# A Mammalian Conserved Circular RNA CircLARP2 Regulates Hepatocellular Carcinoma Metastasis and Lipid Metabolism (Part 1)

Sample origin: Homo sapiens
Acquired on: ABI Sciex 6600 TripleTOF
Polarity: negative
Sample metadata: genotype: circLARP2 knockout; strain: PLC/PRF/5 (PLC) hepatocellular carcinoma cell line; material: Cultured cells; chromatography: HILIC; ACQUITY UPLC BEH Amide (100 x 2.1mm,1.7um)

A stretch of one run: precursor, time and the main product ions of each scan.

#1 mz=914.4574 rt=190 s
879.487 | 3; 878.466 | 17; 878.433 | 7; 858.520 | 7; 858.503 | 7;
857.499 | 100; 857.437 | 3; 848.454 | 3; 697.462 | 3; 255.230 | 3

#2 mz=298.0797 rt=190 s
254.088 | 33; 208.050 | 67; 193.021 | 33; 164.056 | 33; 163.027 | 100;
92.926 | 33

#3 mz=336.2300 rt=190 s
298.113 | 50; 292.074 | 50; 208.005 | 50; 187.011 | 50; 181.055 | 100;
164.083 | 50; 164.060 | 50; 163.039 | 50; 154.059 | 100; 146.862 | 100;
144.865 | 50; 120.973 | 50; 116.926 | 50; 110.072 | 100

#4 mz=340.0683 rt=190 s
322.045 | 50; 304.033 | 50; 207.005 | 100; 190.052 | 50; 148.861 | 50;
146.866 | 50; 143.052 | 100; 141.026 | 50; 92.931 | 100; 43.003 | 50

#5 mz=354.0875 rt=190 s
336.012 | 50; 240.110 | 50; 223.953 | 50; 187.019 | 50; 187.002 | 50;
146.864 | 50; 142.970 | 50; 140.979 | 100; 134.043 | 50; 70.942 | 50;
42.002 | 50

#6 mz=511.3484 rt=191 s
466.355 | 26; 466.333 | 100; 453.284 | 13; 269.250 | 26; 256.236 | 26;
255.236 | 26; 253.220 | 13; 241.222 | 52; 241.200 | 13; 224.073 | 13;
179.035 | 13; 152.999 | 13

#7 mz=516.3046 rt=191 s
466.327 | 100; 466.285 | 21; 268.802 | 8; 266.800 | 8; 250.964 | 4;
241.235 | 4; 241.215 | 13; 239.199 | 4; 208.839 | 4; 195.979 | 4;
195.973 | 13; 168.038 | 8; 142.970 | 8; 92.924 | 4

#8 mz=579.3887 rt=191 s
579.380 | 100; 466.318 | 18; 466.294 | 6; 466.276 | 6; 75.007 | 3

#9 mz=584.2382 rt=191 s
580.405 | 40; 579.384 | 100; 526.313 | 60; 526.287 | 100; 524.261 | 80;
492.214 | 20; 467.323 | 20; 466.291 | 40; 329.239 | 40; 328.238 | 20;
327.238 | 80; 283.254 | 20; 283.242 | 40; 196.038 | 40

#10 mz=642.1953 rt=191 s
584.237 | 75; 579.387 | 50; 579.357 | 25; 527.283 | 25; 526.271 | 50;
525.275 | 50; 524.271 | 100; 521.132 | 25; 392.682 | 25; 329.246 | 50;
327.235 | 25; 148.861 | 50; 140.974 | 25; 94.922 | 25

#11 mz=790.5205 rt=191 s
790.524 | 33; 790.512 | 100; 703.480 | 67; 703.453 | 100; 584.230 | 33;
579.370 | 33; 524.235 | 33; 327.215 | 33; 92.929 | 33

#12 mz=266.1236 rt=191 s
209.067 | 50; 135.047 | 50; 110.984 | 50; 96.961 | 50; 92.934 | 100;
78.960 | 50

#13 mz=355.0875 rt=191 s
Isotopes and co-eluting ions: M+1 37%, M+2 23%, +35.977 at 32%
209.038 | 53; 191.008 | 18; 187.009 | 100; 186.996 | 35; 165.023 | 71;
140.971 | 53; 127.034 | 18; 123.948 | 18; 120.981 | 53; 96.956 | 18;
89.970 | 18; 87.971 | 18; 83.052 | 18; 42.998 | 35

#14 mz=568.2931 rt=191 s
524.284 | 64; 328.240 | 25; 327.238 | 100; 283.235 | 88; 255.236 | 25;
229.202 | 13; 229.185 | 13; 214.039 | 13; 196.034 | 25; 177.160 | 13;
152.886 | 13; 142.979 | 13; 92.926 | 13; 83.045 | 13

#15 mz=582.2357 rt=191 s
568.286 | 6; 525.262 | 6; 524.277 | 100; 472.223 | 6; 327.233 | 32;
285.123 | 6; 283.240 | 19; 229.190 | 6; 196.042 | 25

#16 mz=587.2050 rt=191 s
582.242 | 25; 582.228 | 50; 582.201 | 25; 553.227 | 100; 553.200 | 50;
541.206 | 25; 524.290 | 75; 524.271 | 100; 327.225 | 50; 283.235 | 25;
229.094 | 25; 94.926 | 25

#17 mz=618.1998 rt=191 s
582.252 | 20; 582.232 | 60; 582.211 | 100; 568.293 | 60; 560.242 | 20;
558.229 | 20; 553.207 | 20; 546.246 | 20; 528.100 | 20; 524.287 | 20;
524.248 | 20; 522.185 | 20; 253.990 | 40; 94.924 | 20

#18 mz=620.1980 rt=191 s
584.268 | 33; 584.244 | 33; 584.230 | 67; 582.228 | 33; 582.208 | 67;
570.315 | 33; 568.283 | 67; 560.192 | 33; 524.265 | 33; 352.978 | 33;
280.755 | 33; 255.978 | 100; 253.983 | 100; 94.922 | 33

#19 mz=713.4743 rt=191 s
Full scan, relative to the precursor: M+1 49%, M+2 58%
218.801 | 100; 152.874 | 100; 146.864 | 100

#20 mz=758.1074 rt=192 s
714.483 | 15; 713.469 | 100; 671.484 | 15; 671.455 | 30; 670.145 | 15;
582.255 | 15; 281.252 | 15; 266.795 | 15; 150.883 | 15; 92.929 | 15

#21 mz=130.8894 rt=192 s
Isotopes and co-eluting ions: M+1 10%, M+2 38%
130.881 | 100

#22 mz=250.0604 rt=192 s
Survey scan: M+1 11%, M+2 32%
82.040 | 100; 80.965 | 33

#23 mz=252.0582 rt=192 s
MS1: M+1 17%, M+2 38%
198.952 | 50; 197.960 | 50; 82.047 | 100; 79.958 | 100; 42.000 | 50

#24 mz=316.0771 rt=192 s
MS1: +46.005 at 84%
296.093 | 44; 241.041 | 22; 238.105 | 33; 186.000 | 11; 164.062 | 44;
150.045 | 100; 149.029 | 11; 143.054 | 11; 143.024 | 11; 133.017 | 33;
108.903 | 11; 108.019 | 11; 92.928 | 11; 74.025 | 22

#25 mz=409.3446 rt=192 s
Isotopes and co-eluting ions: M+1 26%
409.344 | 100; 329.223 | 3; 296.086 | 3; 248.057 | 3; 243.076 | 3;
197.982 | 3; 195.980 | 5; 145.098 | 13; 142.972 | 5; 140.976 | 3;
89.967 | 3; 87.970 | 3; 74.024 | 3; 70.950 | 3

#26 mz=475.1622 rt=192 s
410.343 | 6; 410.326 | 6; 409.341 | 100; 325.101 | 6; 325.086 | 6;
279.232 | 12; 179.033 | 31; 145.095 | 6; 135.050 | 12

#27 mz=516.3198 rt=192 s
500.258 | 13; 467.338 | 9; 466.330 | 100; 356.978 | 9; 303.227 | 84;
301.986 | 9; 248.976 | 9; 241.213 | 9; 196.037 | 22; 195.971 | 9;
193.983 | 9; 142.972 | 9; 140.974 | 13; 87.972 | 4

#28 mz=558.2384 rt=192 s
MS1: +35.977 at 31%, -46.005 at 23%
514.156 | 11; 501.267 | 11; 500.296 | 21; 500.270 | 81; 467.314 | 11;
466.327 | 42; 361.193 | 11; 304.231 | 21; 303.230 | 100; 283.261 | 11;
266.799 | 11; 241.215 | 11; 196.035 | 11

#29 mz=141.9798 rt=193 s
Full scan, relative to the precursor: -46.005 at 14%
97.933 | 100; 97.630 | 12; 95.930 | 25

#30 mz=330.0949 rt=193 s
294.133 | 100; 258.922 | 100; 258.899 | 50; 257.912 | 100; 232.139 | 50;
232.126 | 50; 164.082 | 50; 142.089 | 50; 142.073 | 50; 130.095 | 50;
125.938 | 50; 89.967 | 50; 87.975 | 50; 70.945 | 50

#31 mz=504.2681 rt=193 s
454.275 | 12; 452.273 | 47; 307.263 | 18; 228.210 | 12; 227.198 | 100;
222.037 | 6; 203.956 | 12; 203.950 | 6; 203.938 | 6; 196.031 | 6;
191.939 | 12; 159.961 | 12; 94.926 | 6; 78.964 | 6

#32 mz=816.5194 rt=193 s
816.520 | 100; 791.488 | 18; 790.488 | 71; 730.458 | 18; 729.509 | 18;
729.486 | 89; 703.501 | 36; 703.468 | 71; 703.442 | 36; 401.251 | 18;
401.223 | 18; 375.221 | 18

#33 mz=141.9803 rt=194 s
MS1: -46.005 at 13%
97.934 | 100; 95.934 | 24; 76.018 | 8

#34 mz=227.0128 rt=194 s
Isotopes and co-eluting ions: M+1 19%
126.006 | 50; 125.999 | 100; 102.006 | 100; 94.922 | 50; 92.931 | 50;
86.021 | 50; 85.001 | 50; 57.979 | 50; 56.983 | 100; 42.001 | 50

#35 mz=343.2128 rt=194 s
125.998 | 100

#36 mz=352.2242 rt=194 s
236.994 | 100; 146.861 | 100; 92.931 | 100; 41.996 | 100

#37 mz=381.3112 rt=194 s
277.099 | 100; 237.091 | 100; 145.109 | 100; 145.095 | 100; 83.046 | 100

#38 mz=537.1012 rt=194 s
537.105 | 40; 534.425 | 20; 493.100 | 20; 479.310 | 40; 479.288 | 100;
401.105 | 20; 282.245 | 60; 214.051 | 20; 196.030 | 20

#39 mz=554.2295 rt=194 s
554.222 | 33; 537.255 | 33; 480.316 | 33; 479.306 | 100; 478.295 | 100;
283.268 | 33; 283.252 | 33; 281.250 | 67; 212.840 | 33; 152.888 | 33

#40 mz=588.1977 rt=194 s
554.206 | 50; 552.213 | 50; 508.324 | 50; 480.304 | 50; 478.273 | 50;
287.958 | 100; 266.811 | 50; 195.971 | 50

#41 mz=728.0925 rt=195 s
728.084 | 50; 710.006 | 50; 150.883 | 50; 139.990 | 50; 94.925 | 100;
92.927 | 100

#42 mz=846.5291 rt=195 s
759.498 | 100; 759.467 | 50; 745.483 | 50; 745.449 | 100; 728.535 | 50

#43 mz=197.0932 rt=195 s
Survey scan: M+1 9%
116.072 | 100

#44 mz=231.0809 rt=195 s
185.083 | 4; 153.105 | 9; 141.105 | 4; 111.053 | 4; 100.003 | 4;
96.078 | 4; 74.027 | 100; 72.004 | 4; 70.032 | 4; 42.001 | 13

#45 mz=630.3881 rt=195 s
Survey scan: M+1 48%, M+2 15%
586.379 | 9; 571.271 | 9; 476.327 | 9; 476.257 | 9; 356.228 | 9;
283.238 | 9; 279.234 | 100; 264.786 | 9; 262.778 | 9; 196.036 | 9

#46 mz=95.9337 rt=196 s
79.960 | 100

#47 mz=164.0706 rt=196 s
41.997 | 100

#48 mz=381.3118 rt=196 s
381.310 | 100; 223.947 | 25; 145.098 | 50

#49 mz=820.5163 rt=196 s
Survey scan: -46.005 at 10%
820.525 | 67; 808.498 | 100; 782.513 | 14; 733.550 | 14; 733.512 | 18;
733.474 | 29; 722.479 | 9; 721.479 | 45; 719.438 | 9; 695.442 | 9;
405.253 | 9; 405.238 | 18; 269.247 | 9; 152.996 | 9

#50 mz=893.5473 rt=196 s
893.536 | 100; 857.536 | 12; 857.491 | 16; 821.535 | 12; 820.489 | 20;
820.412 | 8; 808.534 | 12; 808.486 | 12; 733.481 | 12; 733.455 | 8;
719.446 | 12; 417.246 | 4; 405.247 | 4; 405.227 | 4

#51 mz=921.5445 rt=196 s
921.545 | 100; 894.565 | 15; 894.540 | 23; 894.456 | 15; 893.536 | 51;
893.456 | 15; 820.553 | 8; 820.513 | 30; 808.546 | 8; 808.510 | 23;
779.395 | 8; 733.451 | 8; 721.490 | 15; 719.457 | 8

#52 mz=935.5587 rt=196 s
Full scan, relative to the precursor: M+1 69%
935.551 | 100; 922.556 | 6; 921.592 | 10; 921.545 | 28; 921.473 | 6;
893.570 | 6; 893.553 | 10; 893.523 | 6; 793.411 | 6; 738.376 | 3;
737.387 | 3; 581.286 | 3; 419.255 | 3; 417.234 | 3

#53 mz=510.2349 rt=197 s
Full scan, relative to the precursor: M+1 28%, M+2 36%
510.233 | 6; 452.268 | 12; 450.247 | 6; 295.221 | 3; 256.236 | 9;
255.236 | 100; 254.227 | 3; 253.207 | 6; 214.041 | 3; 196.036 | 9;
144.863 | 3; 140.015 | 6; 113.021 | 3; 92.926 | 3

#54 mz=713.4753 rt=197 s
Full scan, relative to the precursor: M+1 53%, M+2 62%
711.212 | 33; 510.252 | 67; 510.213 | 33; 452.274 | 100; 450.241 | 33;
255.225 | 67; 253.207 | 33

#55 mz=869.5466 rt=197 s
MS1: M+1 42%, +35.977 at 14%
869.544 | 100; 866.795 | 1; 811.514 | 3; 810.529 | 10; 810.461 | 1;
724.497 | 1; 724.471 | 1; 723.503 | 7; 723.480 | 4; 713.454 | 3;
437.259 | 1; 419.257 | 1; 283.276 | 1; 78.958 | 1

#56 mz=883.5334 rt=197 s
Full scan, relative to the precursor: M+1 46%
883.526 | 100; 579.292 | 1

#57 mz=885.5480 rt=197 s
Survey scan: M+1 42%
885.552 | 100; 883.526 | 16; 419.249 | 1; 241.008 | 1

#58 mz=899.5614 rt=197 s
899.569 | 100; 897.535 | 23; 896.727 | 1; 894.717 | 1; 886.573 | 3;
886.548 | 3; 886.481 | 1; 885.544 | 34; 579.299 | 1; 303.230 | 1;
241.008 | 1

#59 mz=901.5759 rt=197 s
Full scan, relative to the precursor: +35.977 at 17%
901.564 | 100; 899.557 | 77; 898.541 | 2; 897.539 | 8; 896.714 | 2;
886.565 | 2; 885.544 | 7

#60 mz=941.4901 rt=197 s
941.487 | 100; 902.589 | 6; 902.564 | 5; 902.547 | 4; 901.576 | 73;
900.543 | 4; 899.565 | 23; 897.543 | 4; 885.552 | 4; 885.523 | 5;
884.516 | 6; 883.526 | 32; 677.220 | 2; 655.235 | 4

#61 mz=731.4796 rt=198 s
731.469 | 100; 699.501 | 10; 673.514 | 3; 673.481 | 7; 645.467 | 3;
645.449 | 13; 419.257 | 3; 417.240 | 7; 417.214 | 3; 391.213 | 7;
281.257 | 3; 281.234 | 3; 136.963 | 3; 78.961 | 3

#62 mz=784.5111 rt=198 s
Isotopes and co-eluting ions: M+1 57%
784.519 | 100; 732.481 | 20; 731.488 | 38; 697.470 | 71; 645.463 | 8;
645.435 | 8; 500.324 | 8; 419.263 | 8; 417.234 | 4; 415.236 | 4;
391.216 | 4; 391.191 | 4; 152.997 | 4; 78.955 | 4

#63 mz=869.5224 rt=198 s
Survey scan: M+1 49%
866.782 | 20; 784.554 | 13; 784.539 | 100; 784.503 | 51; 731.485 | 20;
698.510 | 13; 698.476 | 13; 697.459 | 34; 417.237 | 13; 409.234 | 13;
303.225 | 7; 281.257 | 7; 267.238 | 13; 241.019 | 13

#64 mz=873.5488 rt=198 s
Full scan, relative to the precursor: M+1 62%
873.547 | 100; 869.515 | 5

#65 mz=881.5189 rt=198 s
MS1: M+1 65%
881.514 | 100; 879.479 | 1; 878.721 | 1; 873.547 | 4; 417.240 | 1

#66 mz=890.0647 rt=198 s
882.511 | 13; 881.509 | 100; 873.538 | 3; 241.017 | 2

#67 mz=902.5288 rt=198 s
890.581 | 100; 890.414 | 4; 889.563 | 88; 889.487 | 4; 882.569 | 4;
882.523 | 6; 882.473 | 4; 881.518 | 64; 881.443 | 7; 307.266 | 6

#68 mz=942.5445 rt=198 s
903.552 | 10; 903.455 | 5; 902.577 | 100; 890.586 | 18; 890.527 | 8;
889.559 | 19; 885.561 | 10; 885.532 | 19; 884.541 | 27; 883.534 | 8;
881.526 | 17; 881.501 | 29; 657.258 | 5; 298.963 | 5

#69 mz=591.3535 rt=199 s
591.347 | 100; 183.091 | 12; 156.075 | 4; 142.063 | 4; 116.051 | 8;
111.061 | 4

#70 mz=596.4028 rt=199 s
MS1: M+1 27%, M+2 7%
596.398 | 100; 591.354 | 21; 591.313 | 3; 465.300 | 3; 337.244 | 3;
283.242 | 6; 226.213 | 3; 181.068 | 2; 181.057 | 3; 153.003 | 2;
130.084 | 2; 127.049 | 2; 126.020 | 5; 92.934 | 2

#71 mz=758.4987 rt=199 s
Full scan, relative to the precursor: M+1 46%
758.507 | 100; 672.472 | 9; 671.455 | 75; 596.388 | 46; 435.246 | 9;
417.246 | 13; 391.222 | 5; 389.212 | 5; 281.260 | 4; 281.243 | 5;
198.087 | 2; 152.990 | 4; 78.960 | 2; 78.953 | 2

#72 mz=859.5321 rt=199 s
859.529 | 100; 857.512 | 19; 241.008 | 1

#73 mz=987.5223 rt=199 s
987.527 | 10; 872.542 | 12; 871.534 | 100; 860.547 | 3; 859.513 | 20

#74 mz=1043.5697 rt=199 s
1043.566 | 42; 988.551 | 7; 988.516 | 11; 987.611 | 11; 987.562 | 19;
987.527 | 24; 987.434 | 4; 987.381 | 4; 872.546 | 11; 872.522 | 7;
871.534 | 100; 860.506 | 4; 859.525 | 20; 859.472 | 7

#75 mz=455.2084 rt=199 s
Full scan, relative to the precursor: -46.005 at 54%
289.171 | 100; 145.097 | 100; 129.068 | 100

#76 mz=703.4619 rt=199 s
703.458 | 100; 645.471 | 23; 645.435 | 23; 391.194 | 11

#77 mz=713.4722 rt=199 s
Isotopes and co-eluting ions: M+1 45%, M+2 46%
713.470 | 100; 711.205 | 1; 703.446 | 3; 677.491 | 1; 131.038 | 1

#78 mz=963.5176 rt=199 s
946.508 | 12; 946.482 | 8; 945.505 | 100; 927.454 | 8; 909.526 | 8;
887.553 | 17; 887.532 | 24; 887.502 | 8; 885.544 | 12; 885.515 | 21;
855.521 | 23; 661.212 | 4; 659.241 | 4; 392.938 | 4

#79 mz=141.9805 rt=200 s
97.933 | 100

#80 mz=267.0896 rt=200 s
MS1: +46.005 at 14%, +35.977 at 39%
197.086 | 10; 187.132 | 41; 153.109 | 21; 141.130 | 21; 98.956 | 10;
97.924 | 10; 96.956 | 100; 92.931 | 31

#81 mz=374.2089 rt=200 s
330.216 | 33; 296.224 | 33; 276.076 | 33; 226.088 | 33; 217.129 | 33;
187.132 | 33; 178.085 | 67; 130.084 | 33; 96.962 | 100; 92.929 | 67;
88.046 | 100

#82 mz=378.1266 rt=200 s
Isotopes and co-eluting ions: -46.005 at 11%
201.116 | 100; 130.081 | 100; 88.045 | 100; 44.998 | 100

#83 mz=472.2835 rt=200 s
412.298 | 25; 412.275 | 75; 350.278 | 25; 177.029 | 100; 158.095 | 25;
145.061 | 25; 143.051 | 50; 109.038 | 25; 74.024 | 25

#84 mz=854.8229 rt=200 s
800.539 | 42; 800.479 | 21; 787.521 | 31; 786.527 | 100; 742.478 | 10;
713.511 | 21; 713.447 | 10; 699.524 | 10; 699.498 | 80; 671.473 | 10;
551.252 | 10; 417.240 | 21; 281.248 | 10; 241.017 | 10

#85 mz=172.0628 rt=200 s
172.065 | 67; 157.042 | 100

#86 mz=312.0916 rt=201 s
258.913 | 50; 250.081 | 50; 225.067 | 50; 202.090 | 50; 161.056 | 50;
160.044 | 100; 159.091 | 50; 148.040 | 50; 146.043 | 100; 135.042 | 50;
130.074 | 50; 102.054 | 50; 88.038 | 50; 46.996 | 100

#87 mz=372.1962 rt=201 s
338.223 | 67; 338.205 | 100; 326.204 | 67; 294.201 | 33; 277.183 | 67;
276.223 | 33; 250.095 | 33; 242.104 | 33; 220.159 | 33; 74.023 | 67;
41.998 | 33

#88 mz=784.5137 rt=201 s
784.519 | 100; 775.532 | 8; 774.534 | 20; 774.499 | 12; 698.480 | 20;
697.474 | 72; 687.494 | 12; 417.234 | 12; 391.222 | 8; 283.273 | 4;
283.259 | 4; 281.238 | 4; 277.195 | 4; 152.999 | 12

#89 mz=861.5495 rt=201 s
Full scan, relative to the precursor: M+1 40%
861.540 | 100; 847.525 | 1

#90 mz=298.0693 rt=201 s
110.062 | 100; 92.933 | 100

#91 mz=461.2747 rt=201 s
301.969 | 36; 246.978 | 36; 208.135 | 36; 195.980 | 54; 193.975 | 100;
178.076 | 18; 164.078 | 36; 164.058 | 18; 142.975 | 36; 140.973 | 36;
123.951 | 54; 106.925 | 18; 87.972 | 36; 70.945 | 18
